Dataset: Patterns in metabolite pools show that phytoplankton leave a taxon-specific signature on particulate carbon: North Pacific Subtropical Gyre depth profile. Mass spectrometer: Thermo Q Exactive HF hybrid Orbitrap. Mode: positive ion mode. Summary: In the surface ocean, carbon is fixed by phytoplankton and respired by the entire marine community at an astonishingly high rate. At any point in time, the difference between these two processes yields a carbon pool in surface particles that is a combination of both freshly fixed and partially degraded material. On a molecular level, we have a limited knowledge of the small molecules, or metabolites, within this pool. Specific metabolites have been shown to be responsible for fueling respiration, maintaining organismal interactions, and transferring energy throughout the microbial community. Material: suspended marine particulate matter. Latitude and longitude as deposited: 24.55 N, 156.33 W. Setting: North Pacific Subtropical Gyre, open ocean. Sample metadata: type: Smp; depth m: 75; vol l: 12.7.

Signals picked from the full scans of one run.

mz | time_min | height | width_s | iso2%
218.920 | 0.73 | 5.7e6 | 2 | -
262.916 | 0.73 | 4.9e6 | 2 | 45
257.147 | 0.73 | 4.8e6 | 2 | -
204.957 | 0.73 | 3.8e6 | 2 | 13
274.882 | 0.73 | 3.8e6 | 2 | -
90.977 | 0.73 | 3.4e6 | 3 | -
342.869 | 0.73 | 2.7e6 | 2 | -
276.879 | 0.73 | 2.3e6 | 2 | -
320.875 | 0.73 | 2.3e6 | 2 | -
388.862 | 0.73 | 2.2e6 | 2 | 67
400.828 | 0.73 | 2.0e6 | 2 | -
402.825 | 0.73 | 2.0e6 | 2 | -
322.872 | 0.73 | 2.0e6 | 2 | -
184.095 | 0.73 | 1.4e6 | 2 | -
448.818 | 0.73 | 1.3e6 | 2 | -
446.821 | 0.73 | 1.2e6 | 2 | -
332.901 | 0.73 | 1.1e6 | 2 | -
506.777 | 0.73 | 1.1e6 | 2 | -
458.787 | 0.73 | 1.0e6 | 2 | -
268.865 | 0.73 | 1.0e6 | 2 | -
470.813 | 0.73 | 9.1e5 | 2 | -
183.945 | 0.73 | 8.8e5 | 3 | -
365.106 | 0.73 | 8.7e5 | 3 | -
210.906 | 0.73 | 8.3e5 | 2 | -
564.736 | 0.73 | 7.7e5 | 2 | -
179.074 | 0.74 | 3.1e7 | 2 | 4
98.058 | 0.74 | 1.0e7 | 2 | -
104.108 | 0.74 | 7.6e6 | 2 | -
226.952 | 0.74 | 7.4e6 | 2 | -
176.128 | 0.74 | 5.5e6 | 3 | -
158.964 | 0.74 | 4.1e6 | 2 | -
272.945 | 0.74 | 3.2e6 | 2 | 12
330.903 | 0.74 | 2.5e6 | 2 | -
193.155 | 0.74 | 2.3e6 | 2 | -
352.898 | 0.74 | 2.3e6 | 2 | -
278.894 | 0.74 | 2.2e6 | 2 | -
410.857 | 0.74 | 2.0e6 | 2 | -
284.910 | 0.74 | 2.0e6 | 2 | -
344.866 | 0.74 | 1.8e6 | 2 | -
117.055 | 0.74 | 1.6e6 | 2 | -
220.935 | 0.74 | 1.4e6 | 2 | -
412.854 | 0.74 | 1.2e6 | 2 | -
137.063 | 0.74 | 1.2e6 | 3 | -
420.886 | 0.74 | 1.2e6 | 2 | -
398.891 | 0.74 | 1.2e6 | 2 | -
468.816 | 0.74 | 1.1e6 | 2 | -
288.922 | 0.74 | 1.0e6 | 2 | -
413.267 | 0.74 | 1.0e6 | 4 | -
456.850 | 0.74 | 1.0e6 | 2 | -
340.932 | 0.74 | 9.8e5 | 2 | -
294.939 | 0.74 | 9.3e5 | 2 | -
232.897 | 0.74 | 9.0e5 | 2 | -
177.996 | 0.74 | 8.7e5 | 3 | -
478.844 | 0.74 | 8.7e5 | 1 | -
193.974 | 0.74 | 8.5e5 | 2 | -
336.852 | 0.74 | 8.1e5 | 2 | -
200.987 | 0.74 | 8.1e5 | 2 | -
201.056 | 0.74 | 8.0e5 | 2 | -
236.072 | 0.74 | 1.4e7 | 4 | 4
185.115 | 0.74 | 1.3e7 | 4 | -
128.020 | 0.74 | 1.2e7 | 17 | -
192.062 | 0.74 | 5.5e6 | 6 | 14
143.997 | 0.74 | 4.2e6 | 4 | -
250.051 | 0.74 | 3.4e6 | 2 | -
169.046 | 0.74 | 3.3e6 | 2 | 14
146.030 | 0.74 | 2.9e6 | 1 | -
277.098 | 0.74 | 2.1e6 | 3 | -
129.020 | 0.74 | 1.5e6 | 4 | -
208.040 | 0.74 | 1.4e6 | 4 | -
165.058 | 0.74 | 9.5e5 | 3 | -
173.079 | 0.74 | 8.1e5 | 2 | -
242.000 | 0.74 | 8.1e5 | 5 | -
151.035 | 0.75 | 6.0e7 | 10 | 14
118.087 | 0.75 | 5.6e7 | 3 | -
167.013 | 0.75 | 1.7e7 | 9 | -
152.036 | 0.75 | 7.7e6 | 10 | 5
166.084 | 0.75 | 2.4e6 | 2 | -
147.048 | 0.75 | 1.8e6 | 2 | -
143.082 | 0.75 | 1.5e6 | 3 | -
121.069 | 0.75 | 1.2e6 | 3 | -
209.084 | 0.75 | 9.2e5 | 2 | -
146.118 | 0.75 | 2.2e7 | 2 | -
102.034 | 0.75 | 1.6e7 | 8 | -
138.055 | 0.75 | 6.6e6 | 1 | -
125.987 | 0.75 | 5.1e6 | 10 | -
160.037 | 0.75 | 4.0e6 | 2 | -
122.548 | 0.75 | 2.6e6 | 8 | -
265.016 | 0.75 | 1.7e6 | 5 | 27
111.040 | 0.75 | 1.5e6 | 9 | -
116.071 | 0.75 | 1.3e6 | 3 | -
143.049 | 0.75 | 1.2e6 | 10 | -
188.062 | 0.75 | 1.1e6 | 9 | -
142.052 | 0.75 | 1.0e6 | 10 | -
160.097 | 0.75 | 9.5e5 | 3 | -
177.064 | 0.75 | 9.4e5 | 1 | -
270.965 | 0.75 | 8.0e5 | 6 | -
149.063 | 0.75 | 7.7e5 | 2 | -
97.992 | 0.76 | 4.6e6 | 8 | -
100.025 | 0.76 | 3.8e6 | 20 | -
110.009 | 0.76 | 3.1e6 | 20 | 13
158.118 | 0.76 | 1.4e6 | 2 | -
125.038 | 0.76 | 5.9e6 | 9 | -
117.103 | 0.76 | 4.5e6 | 4 | -
95.044 | 0.76 | 4.0e6 | 9 | -
135.003 | 0.76 | 2.0e6 | 1 | -
102.536 | 0.76 | 1.3e6 | 6 | -
206.139 | 0.76 | 1.1e6 | 3 | -
161.063 | 0.77 | 1.6e6 | 2 | -
174.014 | 0.77 | 1.4e6 | 1 | -
130.050 | 0.77 | 1.0e6 | 2 | -
239.052 | 0.77 | 9.9e5 | 2 | -
231.972 | 0.77 | 8.2e5 | 2 | -
90.527 | 0.77 | 2.0e6 | 8 | -
175.108 | 0.77 | 1.2e6 | 3 | -
106.087 | 0.77 | 1.1e6 | 3 | -
189.124 | 0.77 | 1.1e6 | 2 | -
99.092 | 0.78 | 8.4e5 | 5 | -
148.043 | 0.78 | 8.0e5 | 3 | -
151.144 | 0.78 | 1.1e8 | 2 | -
284.159 | 0.78 | 1.6e6 | 1 | -
104.071 | 0.78 | 8.7e5 | 3 | -
169.072 | 0.78 | 7.8e5 | 3 | -
112.051 | 0.79 | 7.7e6 | 2 | -
123.041 | 0.79 | 4.1e7 | 9 | 1
164.067 | 0.79 | 1.2e7 | 9 | 15
141.051 | 0.79 | 8.6e6 | 10 | -
139.018 | 0.79 | 5.3e6 | 8 | -
133.099 | 0.79 | 2.4e6 | 2 | -
94.547 | 0.79 | 2.1e6 | 7 | -
254.987 | 0.79 | 1.6e6 | 10 | -
165.068 | 0.79 | 1.4e6 | 9 | -
115.087 | 0.79 | 1.3e6 | 5 | -
256.984 | 0.79 | 9.0e5 | 10 | -
187.058 | 0.79 | 7.7e5 | 2 | -
94.046 | 0.80 | 2.4e7 | 9 | -
180.073 | 0.80 | 3.4e6 | 10 | -
94.546 | 0.80 | 3.4e6 | 7 | -
269.125 | 0.80 | 1.4e6 | 1 | -
204.123 | 0.80 | 1.1e6 | 3 | -
244.958 | 0.80 | 1.0e6 | 8 | 86
135.066 | 0.80 | 8.5e5 | 1 | -
247.129 | 0.80 | 8.4e5 | 2 | -
298.097 | 0.80 | 8.0e5 | 1 | -
118.123 | 0.80 | 6.4e6 | 2 | -
182.033 | 0.80 | 4.7e6 | 4 | 42
160.133 | 0.80 | 3.8e6 | 2 | -
141.007 | 0.80 | 2.9e6 | 7 | 37
159.017 | 0.80 | 2.4e6 | 8 | 37
375.038 | 0.80 | 1.9e6 | 2 | -
370.053 | 0.80 | 1.8e6 | 2 | -
229.043 | 0.80 | 1.3e6 | 2 | -
226.550 | 0.80 | 1.0e6 | 2 | -
397.020 | 0.80 | 9.1e5 | 2 | -
244.093 | 0.80 | 8.7e5 | 2 | -
353.056 | 0.81 | 3.3e6 | 2 | -
348.071 | 0.81 | 2.9e6 | 2 | -
152.071 | 0.81 | 1.5e6 | 2 | -
155.082 | 0.81 | 1.1e7 | 3 | -
144.102 | 0.81 | 8.5e6 | 3 | -
227.082 | 0.81 | 1.8e6 | 2 | 13
189.005 | 0.81 | 1.2e6 | 2 | -
232.061 | 0.81 | 1.1e6 | 2 | -
167.023 | 0.81 | 8.2e5 | 2 | -
141.066 | 0.83 | 1.1e6 | 3 | -
138.055 | 0.84 | 2.1e7 | 4 | -
164.921 | 0.84 | 2.3e6 | 10 | -
126.103 | 0.84 | 1.1e6 | 5 | -
130.098 | 0.85 | 8.3e5 | 2 | -
101.072 | 0.85 | 1.9e6 | 6 | -
111.092 | 0.85 | 8.9e5 | 7 | -
131.082 | 0.86 | 1.7e6 | 4 | -
157.097 | 0.88 | 2.1e6 | 6 | -
176.128 | 0.88 | 1.3e6 | 3 | -
170.118 | 0.88 | 3.1e6 | 2 | -
130.017 | 0.89 | 1.4e6 | 9 | -
214.090 | 0.89 | 6.3e7 | 166 | 5
95.050 | 0.89 | 5.8e6 | 4 | -
160.133 | 0.89 | 4.6e6 | 2 | -
153.074 | 0.89 | 3.8e6 | 2 | -
158.027 | 0.89 | 2.2e6 | 162 | -
141.001 | 0.89 | 1.4e6 | 9 | -
193.090 | 0.90 | 1.2e7 | 2 | 5
166.086 | 0.90 | 5.7e6 | 2 | -
171.085 | 0.90 | 5.1e6 | 2 | -
112.051 | 0.90 | 2.5e6 | 2 | -
131.071 | 0.90 | 2.0e6 | 1 | -
228.135 | 0.90 | 2.0e6 | 1 | -
204.123 | 0.90 | 1.3e6 | 2 | -
244.130 | 0.90 | 8.2e5 | 2 | -
190.144 | 0.90 | 7.8e5 | 1 | -
124.040 | 0.90 | 1.0e7 | 1 | -
158.154 | 0.90 | 9.9e6 | 2 | -
132.102 | 0.90 | 8.0e6 | 2 | -
158.118 | 0.90 | 2.1e6 | 2 | -
182.068 | 0.90 | 2.1e6 | 2 | -
139.050 | 0.90 | 2.0e6 | 2 | -
242.150 | 0.90 | 1.7e6 | 2 | -
204.079 | 0.90 | 9.1e5 | 2 | -
258.145 | 0.91 | 2.0e6 | 2 | -
136.062 | 0.91 | 1.7e7 | 2 | -
